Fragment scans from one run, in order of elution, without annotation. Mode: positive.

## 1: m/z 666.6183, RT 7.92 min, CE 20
57.0343 9
59.0501 100
74.0533 12
74.0578 24
74.0973 18
115.0755 16
117.0911 59
133.0863 9
175.1326 31
233.1754 14
311.2959 19
497.2709 24
498.2754 14
553.3354 32
554.3380 63
609.4001 13
610.4021 59
666.6246 19

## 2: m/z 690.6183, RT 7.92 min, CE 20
57.0344 15
59.0501 100
87.0446 16
89.0604 11
99.0814 10
108.0862 16
115.0757 24
117.0912 71
118.0950 9
133.0863 10
137.1074 9
171.1382 18
175.1331 30
177.1122 11
184.0730 27
233.1754 26
283.2628 13
394.3481 10

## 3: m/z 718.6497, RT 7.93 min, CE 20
57.0343 3
59.0501 17
86.0971 1
87.0448 2
99.0811 2
101.0965 2
108.0860 2
115.0757 3
117.0913 9
166.1278 1
175.1331 6
184.0734 100
233.1756 4
291.2180 2
577.5135 2
603.5345 2

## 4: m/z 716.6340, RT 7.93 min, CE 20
57.0345 9
59.0500 75
87.0446 12
89.0603 14
99.0808 13
101.0602 100
115.0757 16
117.0911 40
123.9414 10
133.0860 18
168.8691 7
175.1330 26
177.1123 8
184.0733 84
233.1744 23
291.2167 7
339.2897 22
575.5096 8

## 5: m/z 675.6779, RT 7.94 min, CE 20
57.0345 14
59.0500 100
80.9484 9
82.9456 24
87.0443 7
99.0810 10
101.0965 8
115.0758 17
117.0913 79
118.0947 7
133.0854 6
157.1224 7
175.1331 38
184.0731 6
233.1752 23
291.2180 7
379.3286 6
615.5002 6

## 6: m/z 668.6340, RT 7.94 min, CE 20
57.0345 24
59.0500 100
87.0447 16
101.0969 14
115.0759 26
117.0915 50
125.0245 12
128.0692 10
133.0862 16
157.1225 13
175.1331 33
199.1327 38
215.1272 18
233.1750 24
311.2931 17
369.3000 24

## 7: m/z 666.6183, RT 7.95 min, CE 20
57.0344 11
59.0500 100
74.0577 18
74.0972 16
87.0448 8
115.0757 14
117.0914 64
118.0950 7
157.1228 9
175.1331 38
233.1752 18
311.2951 15
497.2724 17
498.2746 15
553.3348 39
554.3372 52
609.3922 9
610.4009 59

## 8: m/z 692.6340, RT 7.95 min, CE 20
59.0501 100
73.0293 48
74.0974 23
76.9481 25
83.0867 17
87.0448 32
89.0605 16
100.1126 98
101.0966 16
115.0753 20
117.0915 50
133.0867 29
175.1328 37
177.1110 16
184.0735 44
233.1751 32
277.2162 25
577.5230 23

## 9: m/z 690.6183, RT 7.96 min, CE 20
57.0345 18
59.0501 100
71.0767 57
71.0812 37
71.0835 16
87.0448 15
99.0807 12
108.0861 12
115.0760 31
117.0912 65
129.1027 14
171.1381 18
175.1328 36
184.0743 26
233.1749 24
283.2641 11
393.3440 11
394.3491 11

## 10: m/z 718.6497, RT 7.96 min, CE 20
57.0345 3
59.0501 15
87.0447 2
99.0809 2
101.0966 1
108.0861 2
115.0756 3
117.0913 8
166.1279 1
175.1330 6
184.0734 100
233.1749 4
291.2159 1
577.5228 2
603.5357 2

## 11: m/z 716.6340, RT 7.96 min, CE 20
57.0344 11
59.0500 94
73.0293 9
89.0604 20
101.0602 100
101.0965 10
115.0756 17
117.0913 57
123.9410 13
131.0887 8
133.0862 18
175.1322 31
177.1120 16
184.0734 65
190.1198 9
233.1750 23
291.2162 10
339.2900 14

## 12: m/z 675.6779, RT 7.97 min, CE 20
57.0344 17
59.0501 100
60.0534 6
80.9485 6
82.9457 21
89.0600 5
99.0810 11
101.0962 6
108.0860 7
115.0756 14
115.0872 7
117.0913 61
118.0943 5
175.1331 40
176.1365 7
233.1743 27
453.4117 7
615.4955 9

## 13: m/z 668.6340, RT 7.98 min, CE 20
57.0345 26
59.0500 100
87.0448 24
89.0608 10
101.0971 16
115.0754 15
117.0913 59
133.0866 16
175.1330 30
199.1329 30
204.1553 11
215.1281 23
233.1749 23
283.2627 21
311.2958 21
409.3306 13
443.6650 12

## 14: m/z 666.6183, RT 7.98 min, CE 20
59.0501 100
74.0533 7
74.0575 7
74.0972 11
87.0450 9
115.0758 15
117.0912 64
118.0945 7
175.1329 38
233.1754 13
311.2960 17
497.2738 17
498.2769 15
552.3314 8
553.3359 36
554.3386 57
609.3967 10
610.4006 56

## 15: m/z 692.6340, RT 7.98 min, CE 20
59.0500 100
73.0294 45
74.0972 34
76.9481 20
87.0449 45
89.0602 30
99.0816 16
100.1125 65
115.0759 29
117.0912 66
133.0860 44
175.1333 35
184.0740 37
233.1745 30
277.2190 14
540.5131 13
577.5233 20
600.6631 13

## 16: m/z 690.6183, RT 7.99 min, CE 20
57.0344 13
59.0500 100
73.0293 11
87.0448 12
89.0603 8
101.0966 8
115.0759 21
117.0912 50
129.1020 10
133.0860 16
171.1383 16
175.1325 31
177.1118 10
184.0733 24
233.1750 29
283.2625 18
291.2165 11
394.3514 13

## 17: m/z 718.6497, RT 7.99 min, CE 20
57.0344 3
59.0501 15
71.0754 2
71.0802 5
87.0448 2
99.0809 1
101.0966 2
108.0863 2
115.0757 3
117.0913 8
157.1224 2
175.1328 5
184.0734 100
233.1748 4
291.2167 2
577.5187 2
603.5347 2

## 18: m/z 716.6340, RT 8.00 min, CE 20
57.0343 9
59.0500 84
73.0291 9
87.0447 8
89.0603 23
101.0603 100
101.0967 6
115.0759 12
117.0914 45
118.0956 7
133.0858 14
175.1329 26
177.1123 14
184.0731 61
233.1742 18
339.2905 17
575.5001 11
662.0079 6

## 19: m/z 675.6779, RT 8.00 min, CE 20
57.0345 12
59.0501 100
82.9457 16
87.0446 9
99.0809 12
101.0967 7
108.0866 13
115.0756 22
117.0913 87
175.1332 39
176.1373 8
233.1752 29
291.2172 9
349.2570 6
393.3465 7
452.4083 10
453.4128 21
615.4944 6

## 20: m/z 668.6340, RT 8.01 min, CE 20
57.0344 21
59.0500 100
71.0102 13
87.0447 17
108.0865 19
115.0760 19
117.0914 71
175.1330 41
175.8079 16
199.1329 67
206.1784 15
215.1283 31
233.1762 17
283.2631 21
409.3368 15
514.1028 17
575.2796 16
668.6268 23

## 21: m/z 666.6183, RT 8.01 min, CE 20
57.0345 11
59.0500 100
74.0539 6
74.0973 15
115.0756 14
117.0913 66
118.0948 8
175.1329 33
176.1371 7
233.1752 16
291.2162 7
311.2946 14
497.2748 13
498.2763 17
553.3363 35
554.3382 54
609.3978 14
610.4008 58

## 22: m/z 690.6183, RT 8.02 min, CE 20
59.0500 100
73.0292 9
87.0444 14
99.0809 9
115.0755 27
117.0914 62
129.1021 13
133.0865 14
171.1382 28
175.1334 32
184.0732 20
233.1752 21
283.2633 26
392.3354 13
393.3400 10
394.3486 16
412.3541 10
452.4083 11

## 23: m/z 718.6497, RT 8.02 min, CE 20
57.0344 3
59.0500 15
87.0447 2
99.0808 1
100.1125 1
101.0964 1
115.0756 3
117.0914 7
157.1226 1
175.1329 5
184.0734 100
233.1749 4
291.2168 1
577.5180 2
603.5353 2

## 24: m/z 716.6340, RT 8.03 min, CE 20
59.0501 86
71.0781 100
71.0821 16
87.0446 9
89.0602 12
96.9223 11
101.0603 83
101.0963 8
115.0757 16
117.0913 52
133.0861 23
175.1331 20
177.1122 13
184.0737 55
190.1195 10
233.1743 19
331.7444 8
339.2881 21

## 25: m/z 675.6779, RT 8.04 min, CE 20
57.0344 17
59.0500 100
82.9455 12
87.0447 6
99.0812 6
101.0965 9
108.0864 11
115.0759 17
115.0868 6
117.0912 64
157.1224 6
175.1330 33
176.1370 8
233.1740 19
393.3472 17
411.3570 6
452.4111 9
453.4127 25

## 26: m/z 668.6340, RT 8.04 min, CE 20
57.0344 24
59.0500 100
87.0446 14
99.0812 14
102.8605 10
115.0758 13
117.0916 53
175.1328 36
199.1328 52
215.1276 23
233.1741 18
427.1069 13
536.1454 12
563.4998 14

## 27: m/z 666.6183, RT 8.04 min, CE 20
57.0345 9
59.0501 100
74.0974 7
89.0602 7
99.0810 8
115.0757 12
117.0914 60
118.0948 13
175.1333 34
176.1353 7
233.1750 15
311.2947 18
497.2741 19
498.2762 16
553.3354 30
554.3394 54
609.3996 14
610.4014 44

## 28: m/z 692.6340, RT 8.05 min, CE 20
57.0345 16
59.0500 100
73.0292 44
74.0608 11
74.0974 31
87.0447 34
89.0604 26
100.1126 13
115.0757 14
116.8993 11
117.0913 44
133.0860 23
175.1332 35
177.1120 15
184.0737 31
205.1068 14
233.1741 22
588.6160 12

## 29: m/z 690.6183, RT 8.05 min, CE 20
57.0345 21
59.0500 100
73.0293 10
87.0447 15
108.0862 12
115.0758 24
117.0914 55
129.1026 11
133.0859 15
171.1382 23
175.1329 38
184.0731 29
233.1744 26
283.2639 18
311.2939 11
393.3419 11
394.3481 14
452.4089 10

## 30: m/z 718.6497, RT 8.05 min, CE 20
57.0344 3
59.0500 14
87.0446 2
99.0808 2
100.1126 1
101.0966 2
108.0862 1
115.0757 3
117.0913 8
175.1328 4
184.0734 100
233.1747 3
478.3294 1
577.5201 2
603.5375 2

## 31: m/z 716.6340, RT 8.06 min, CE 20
57.0344 7
59.0500 74
87.0450 10
89.0604 14
101.0601 100
101.0965 11
115.0757 10
117.0911 49
133.0862 21
175.1329 18
177.1119 13
184.0733 63
233.1746 20
291.2183 7
339.2902 13
522.8364 6
572.2479 6
575.5077 11

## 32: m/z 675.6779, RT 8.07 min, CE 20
57.0344 12
59.0500 100
87.0448 10
99.0810 6
101.0967 7
115.0758 24
117.0914 73
118.0949 10
129.1024 12
157.1228 7
175.1329 40
176.1366 6
233.1752 27
291.2152 10
393.3481 33
411.3592 15
452.4104 14
453.4141 39

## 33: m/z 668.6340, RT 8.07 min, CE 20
57.0345 21
59.0500 100
87.0449 25
89.0603 14
115.0755 30
117.0912 80
168.8775 13
175.1328 50
199.1325 45
215.1285 15
233.1749 27
283.2635 20
307.3746 14
311.2934 26
350.7342 12
590.9013 12
668.6271 15

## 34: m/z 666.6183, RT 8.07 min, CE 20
57.0345 7
59.0500 100
60.0534 9
74.0972 10
115.0755 19
117.0914 69
133.0860 7
175.1326 33
176.1362 10
233.1752 24
311.2946 9
497.2719 16
498.2747 20
553.3368 32
554.3371 54
609.3975 15
610.4002 49
666.6254 7

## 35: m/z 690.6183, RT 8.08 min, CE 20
57.0346 12
59.0500 100
87.0449 14
89.0606 9
99.0815 10
108.0861 12
115.0761 22
117.0914 66
129.1029 12
133.0867 9
171.1388 13
175.1328 36
184.0740 22
233.1735 25
283.2647 19
393.3483 8
394.3509 12
452.4093 11

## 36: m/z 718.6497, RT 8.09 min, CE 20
57.0344 3
59.0500 13
87.0448 2
100.1125 1
101.0964 1
108.0862 2
115.0757 3
117.0913 8
175.1330 5
184.0733 100
233.1749 3
291.2171 1
577.5193 2
603.5349 2

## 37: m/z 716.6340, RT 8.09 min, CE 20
57.0345 18
59.0500 100
87.0447 13
89.0604 15
99.0809 9
101.0601 99
103.0756 11
115.0755 14
117.0914 51
133.0858 21
146.0937 11
175.1326 27
177.1119 18
184.0732 66
233.1749 21
291.2154 10
339.2896 25
553.5023 9

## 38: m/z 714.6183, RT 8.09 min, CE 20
57.0343 12
59.0500 92
73.9767 9
89.0604 14
99.0807 11
101.0602 26
115.0755 14
117.0914 61
133.0854 19
175.1331 14
185.0813 28
233.1758 17
266.3200 9
313.2742 21
441.3227 62
446.4897 10
551.5048 100

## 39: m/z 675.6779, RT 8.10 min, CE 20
57.0345 8
59.0500 100
71.0766 38
71.0811 28
71.0834 12
87.0448 9
101.0966 11
108.0863 9
115.0759 19
117.0914 63
129.1024 22
175.1330 39
176.1363 7
233.1742 20
393.3474 63
411.3589 23
452.4102 18
453.4134 34

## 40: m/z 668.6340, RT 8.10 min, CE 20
51.0319 8
57.0345 13
59.0501 100
87.0445 14
99.0810 13
115.0757 17
117.0914 51
175.1326 37
177.1132 10
199.1327 28
215.1287 23
233.1751 20
311.2930 15
409.3321 11

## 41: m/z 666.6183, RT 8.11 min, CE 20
57.0343 11
59.0501 100
87.0444 7
99.0810 8
115.0757 11
117.0914 53
118.0949 5
175.1329 33
176.1359 7
233.1754 19
291.2171 7
311.2946 12
497.2718 16
498.2748 18
553.3349 32
554.3385 50
609.3971 11
610.4021 47

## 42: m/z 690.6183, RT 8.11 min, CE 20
57.0344 15
59.0500 100
87.0447 17
89.0603 11
99.0808 9
101.0966 8
108.0865 9
115.0758 19
117.0913 46
171.1380 21
175.1330 35
184.0733 23
233.1753 27
283.2641 31
311.2943 15
393.3473 11
394.3505 17
452.4111 10

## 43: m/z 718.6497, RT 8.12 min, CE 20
57.0344 3
59.0500 14
87.0446 2
99.0810 1
101.0964 1
108.0861 2
115.0757 3
117.0912 8
175.1329 6
184.0734 100
233.1749 4
291.2152 1
577.5219 1
603.5315 2

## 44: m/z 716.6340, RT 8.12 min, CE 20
57.0344 17
59.0501 65
87.0446 13
88.9546 7
89.0603 16
101.0602 100
101.0966 9
115.0759 11
117.0914 54
133.0860 18
175.1329 25
177.1121 15
184.0733 51
233.1754 18
339.2906 15
378.2783 8
507.1644 7
553.5103 11

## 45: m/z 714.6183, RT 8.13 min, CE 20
57.0344 12
59.0501 63
70.9298 11
87.0447 15
101.0601 22
117.0916 59
121.1409 12
151.8289 11
175.1327 19
185.0811 35
233.1738 15
283.2626 14
313.2721 12
346.8113 10
441.3204 86
455.3342 14
551.5041 100
697.1198 11

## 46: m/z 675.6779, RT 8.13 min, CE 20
57.0345 13
59.0500 100
87.0446 8
101.0967 12
115.0758 25
117.0913 81
118.0951 9
129.1022 27
155.0820 9
157.1224 6
175.1332 41
176.1371 8
233.1740 23
291.2149 7
393.3477 62
411.3579 29
452.4121 23
453.4138 44

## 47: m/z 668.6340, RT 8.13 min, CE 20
57.0345 10
59.0500 53
71.0755 32
71.0803 100
89.0604 10
108.0855 10
115.0756 9
117.0916 40
175.1329 21
199.1332 24
215.1284 13
233.1740 9
283.2641 16
311.2952 12
369.2982 15
390.2027 8
444.0309 8
563.5084 11

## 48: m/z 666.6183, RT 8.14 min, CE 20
57.0344 7
59.0500 100
60.0566 5
87.0447 8
99.0809 9
101.0966 9
115.0759 9
117.0913 63
118.0948 9
175.1330 38
233.1745 19
311.2938 14
497.2708 16
498.2733 11
553.3374 26
554.3393 41
609.3936 8
610.4016 45

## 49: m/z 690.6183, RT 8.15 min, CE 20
57.0345 19
59.0501 100
87.0448 10
89.0605 12
99.0808 9
115.0757 20
117.0912 68
129.1033 9
133.0863 12
171.1384 16
175.1331 31
177.1128 9
184.0733 20
233.1748 24
283.2637 16
311.2948 14
394.3510 9
452.4077 9

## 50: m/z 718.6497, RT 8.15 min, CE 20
57.0345 3
59.0500 14
87.0447 2
99.0812 2
101.0966 2
108.0860 2
115.0755 3
117.0914 7
137.1068 1
157.1227 2
175.1330 5
184.0734 100
233.1748 4
291.2169 1
478.3305 1
577.5185 1

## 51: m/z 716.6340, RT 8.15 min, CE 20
57.0342 9
59.0500 86
80.9490 7
87.0446 12
89.0604 17
101.0602 100
103.0758 7
115.0756 9
117.0912 48
133.0860 22
175.1323 30
177.1110 8
184.0733 53
190.1206 7
233.1753 27
339.2889 20
553.5111 8
575.5059 9

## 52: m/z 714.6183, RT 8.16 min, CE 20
57.0345 7
59.0501 46
73.0715 6
87.0449 8
90.9114 6
99.0811 10
101.0604 12
115.0756 9
117.0914 27
175.1334 13
181.0152 6
185.0812 26
213.1130 9
313.2756 18
357.7752 6
441.3217 64
441.3805 10
551.5040 100

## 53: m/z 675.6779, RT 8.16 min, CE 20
57.0345 15
59.0501 100
87.0449 6
99.0811 8
101.0964 8
115.0756 25
117.0914 73
118.0951 6
129.1023 33
155.0814 6
157.1222 7
175.1332 31
184.0727 6
233.1749 23
393.3477 80
411.3570 27
452.4114 22
453.4131 34

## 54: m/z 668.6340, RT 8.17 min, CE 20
57.0343 14
59.0500 100
87.0448 27
115.0755 9
117.0914 44
175.1326 20
199.1329 30
211.9061 8
215.1280 19
217.1810 9
218.1210 8
233.1750 19
283.2627 14
311.2940 11
442.2777 9
604.1251 9
668.6295 17

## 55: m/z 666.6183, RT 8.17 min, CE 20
57.0343 12
59.0500 100
60.0533 7
71.0776 60
71.0819 18
71.0842 11
115.0755 13
117.0914 70
118.0946 8
175.1330 33
233.1745 21
311.2946 13
497.2711 12
498.2767 14
553.3367 37
554.3384 46
609.3964 12
610.4025 49

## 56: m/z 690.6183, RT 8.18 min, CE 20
57.0345 19
59.0500 100
73.0295 11
87.0449 17
89.0603 10
99.0808 10
115.0757 22
117.0913 75
133.0860 9
171.1375 12
175.1329 37
184.0737 18
233.1750 22
283.2636 25
311.2944 15
393.3421 9
394.3486 13
452.4089 14

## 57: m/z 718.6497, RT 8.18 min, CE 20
57.0345 3
59.0501 14
87.0448 2
99.0809 1
101.0967 1
108.0862 2
115.0757 3
117.0914 8
157.1224 1
175.1330 4
184.0735 100
233.1750 4
291.2169 1
577.5167 1
603.5378 2

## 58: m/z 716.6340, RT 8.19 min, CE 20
59.0501 64
63.9249 6
87.0449 10
89.0603 15
101.0602 100
115.0756 9
117.0911 50
133.0861 18
159.1015 7
175.1322 24
177.1119 11
184.0735 43
233.1750 22
339.2892 20
438.3771 5
553.5068 8
575.5074 6
631.0626 6

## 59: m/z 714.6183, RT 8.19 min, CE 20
59.0501 40
101.0602 5
101.0965 7
115.0761 6
117.0912 27
133.0861 6
175.1332 10
185.0809 27
233.1748 8
313.2731 16
369.3038 5
384.1789 7
413.2884 7
441.3204 71
472.9318 6
551.5037 100
595.6971 7
679.5750 6

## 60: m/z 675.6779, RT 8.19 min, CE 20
57.0343 20
59.0501 97
60.0533 8
87.0447 10
99.0809 8
101.0967 11
115.0757 24
117.0914 77
129.1022 34
157.1221 7
166.1275 7
175.1329 37
233.1748 23
375.3368 8
393.3474 100
411.3584 40
452.4084 16
453.4136 30

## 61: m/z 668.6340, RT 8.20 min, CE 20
57.0343 15
59.0501 100
81.9138 9
87.0445 15
101.0967 15
108.0862 11
115.0757 18
117.0914 49
133.0861 16
175.1329 39
177.1132 12
199.1328 53
215.1279 18
233.1749 29
283.2639 22
336.3645 14
668.6249 19

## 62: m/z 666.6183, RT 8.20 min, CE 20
57.0344 15
59.0501 100
60.0534 7
87.0449 7
99.0809 9
115.0756 12
117.0914 68
118.0951 7
175.1332 35
176.1362 7
233.1746 14
311.2939 12
497.2726 19
498.2761 16
553.3359 29
554.3382 44
609.3989 16
610.3993 39

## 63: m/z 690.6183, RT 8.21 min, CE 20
57.0343 19
59.0501 100
87.0448 15
89.0603 12
99.0810 10
101.0966 12
108.0861 9
115.0755 19
117.0914 53
133.0860 9
146.0936 9
171.1380 22
175.1329 35
184.0734 19
233.1752 26
283.2639 18
311.2946 17
394.3473 9

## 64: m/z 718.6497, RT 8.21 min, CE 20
57.0344 3
59.0501 16
87.0446 2
99.0808 2
101.0966 2
108.0861 1
115.0757 4
117.0914 9
157.1223 2
175.1329 6
184.0734 100
233.1749 4
577.5223 2
603.5371 1

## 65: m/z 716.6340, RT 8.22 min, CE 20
57.0344 13
59.0500 90
87.0446 14
89.0603 20
101.0602 100
101.0967 9
115.0760 12
117.0915 51
133.0865 26
161.1179 7
175.1328 30
177.1127 12
184.0732 54
200.9280 7
233.1749 26
339.2899 24
575.5078 13
629.5788 8

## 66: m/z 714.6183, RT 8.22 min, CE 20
57.0346 9
59.0501 48
89.0602 9
99.0809 9
101.0606 11
108.0862 10
115.0759 12
117.0914 41
133.0862 8
175.1327 15
185.0805 43
227.2012 8
233.1745 15
313.2737 27
427.3023 10
441.3204 91
551.5037 100
641.8149 9

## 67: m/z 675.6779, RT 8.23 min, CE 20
57.0344 14
59.0500 100
60.0534 8
87.0447 6
99.0807 10
101.0965 7
108.0859 8
115.0757 20
117.0913 64
118.0946 10
129.1023 38
175.1329 29
233.1746 19
375.3361 7
393.3475 84
411.3583 41
452.4104 11
453.4149 25

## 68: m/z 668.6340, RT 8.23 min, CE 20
57.0346 13
59.0500 100
60.0564 14
66.0226 11
87.0445 16
99.0813 15
101.0964 17
115.0758 30
117.0914 47
175.1335 36
199.1326 26
215.1272 15
233.1749 23
311.2947 12
383.7961 11
418.8532 11
430.7570 13
559.7944 11

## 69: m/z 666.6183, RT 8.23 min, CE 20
57.0344 6
59.0500 100
60.0534 7
115.0757 16
117.0913 65
133.0852 4
175.1329 25
233.1752 15
234.1776 5
291.2165 6
311.2950 9
497.2706 12
498.2754 12
553.3395 22
554.3385 40
568.7129 5
609.3974 15
610.4008 46

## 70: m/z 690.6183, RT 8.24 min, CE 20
57.0345 17
59.0500 100
71.0784 89
87.0448 19
89.0606 11
101.0969 9
108.0859 11
115.0759 19
117.0913 62
129.1028 10
133.0860 16
171.1385 17
175.1325 29
184.0736 18
233.1745 26
283.2635 36
311.2944 25
394.3478 11

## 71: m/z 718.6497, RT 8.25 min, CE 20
57.0344 3
59.0500 16
87.0447 2
99.0811 2
101.0967 2
108.0863 2
115.0758 3
117.0914 9
157.1219 1
175.1327 6
184.0734 100
233.1745 3
291.2176 1
577.5163 1
603.5349 1

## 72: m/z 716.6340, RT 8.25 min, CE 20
57.0343 9
59.0501 90
87.0446 12
89.0602 16
101.0601 100
101.0962 10
117.0914 53
133.0860 19
153.1019 9
161.1176 9
175.1167 10
175.1332 36
177.1121 10
184.0732 43
233.1750 16
339.2896 17
553.5112 10
575.5026 11

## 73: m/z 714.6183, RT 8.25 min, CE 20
59.0501 30
99.0810 8
101.0603 19
115.0757 13
117.0913 29
175.1329 15
185.0813 37
233.1747 10
277.7707 7
313.2722 16
441.3213 80
469.3556 8
551.5027 100

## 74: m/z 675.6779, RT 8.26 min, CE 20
57.0344 11
59.0500 100
60.0534 7
99.0810 7
101.0965 8
115.0759 19
117.0913 65
118.0948 12
129.1024 33
157.1226 6
175.1326 36
233.1739 19
234.1774 7
375.3365 9
393.3474 80
411.3570 40
452.4087 10
453.4122 32

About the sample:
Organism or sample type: Homo sapiens
Acquired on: Thermo Q Exactive Plus Orbitrap
Study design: In-depth lipidomics of human subcutaneous and visceral white adipose tissue from lean and obese individuals, building a reference lipidome. Tissue pools by depot and phenotype were analysed with several chromatography and acquisition methods.
Clinical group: obese
Material: adipose tissue
Sample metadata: depot location: Subcutaneous
Project: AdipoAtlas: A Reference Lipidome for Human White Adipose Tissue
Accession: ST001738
